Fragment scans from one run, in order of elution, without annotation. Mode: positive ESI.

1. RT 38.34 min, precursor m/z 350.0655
340.259 100
340.761 66
322.035 40
321.051 14
276.728 12
277.229 8
304.024 5
303.040 4
343.306 3

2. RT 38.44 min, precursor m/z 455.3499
436.336 100
455.349 90
209.165 29
337.232 29
210.168 27
437.339 14
336.228 10
418.326 10
226.191 10
227.195 10

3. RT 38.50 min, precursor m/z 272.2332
255.170 100
128.144 30
120.024 26
226.928 17
199.217 10
262.711 9
254.185 8
253.897 7
175.790 6
136.005 6

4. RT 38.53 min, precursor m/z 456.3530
437.339 100
210.168 19
438.342 17
209.165 16
338.234 15
337.232 9
211.172 8
419.329 6
227.195 5
226.191 4

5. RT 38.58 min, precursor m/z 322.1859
295.024 100
251.034 76
304.024 66
305.028 31
223.039 8

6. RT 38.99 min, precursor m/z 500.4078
482.323 100
369.238 46
482.106 16
450.297 11
437.202 9
468.308 8
377.114 8
483.107 7
259.202 6
481.735 6

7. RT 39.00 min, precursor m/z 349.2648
340.259 100
321.051 51
276.728 18
303.040 15
331.071 11
339.753 8

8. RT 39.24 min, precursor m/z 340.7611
331.254 100
276.728 84
331.756 32
210.149 28
277.229 23
227.176 20
267.723 12
228.159 6
209.165 5
268.224 3

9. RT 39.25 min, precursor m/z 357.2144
250.154 100
216.123 13
291.194 11
347.772 4
347.269 3
340.045 3
143.094 3
263.162 3

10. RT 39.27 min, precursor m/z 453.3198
435.333 100
336.228 17
209.165 15
226.192 8
210.149 5
417.323 4
436.337 4

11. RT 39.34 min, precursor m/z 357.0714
250.154 100
216.123 12
291.194 10
347.269 7
347.771 4
263.162 3

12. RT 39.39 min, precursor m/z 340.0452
331.254 100
276.728 60
210.149 17
267.723 15
227.176 13
209.165 8
228.159 4
226.191 4
322.249 3

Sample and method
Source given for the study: environmental samples
Acquired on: LTQ Orbitrap Velos Pro
Time: day 7
Microcosm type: biotic
Setting: East Elk stream
Health: hydraulic fracturing unimpacted
Material: stream water
Treatment: DBNPA biocide
Title: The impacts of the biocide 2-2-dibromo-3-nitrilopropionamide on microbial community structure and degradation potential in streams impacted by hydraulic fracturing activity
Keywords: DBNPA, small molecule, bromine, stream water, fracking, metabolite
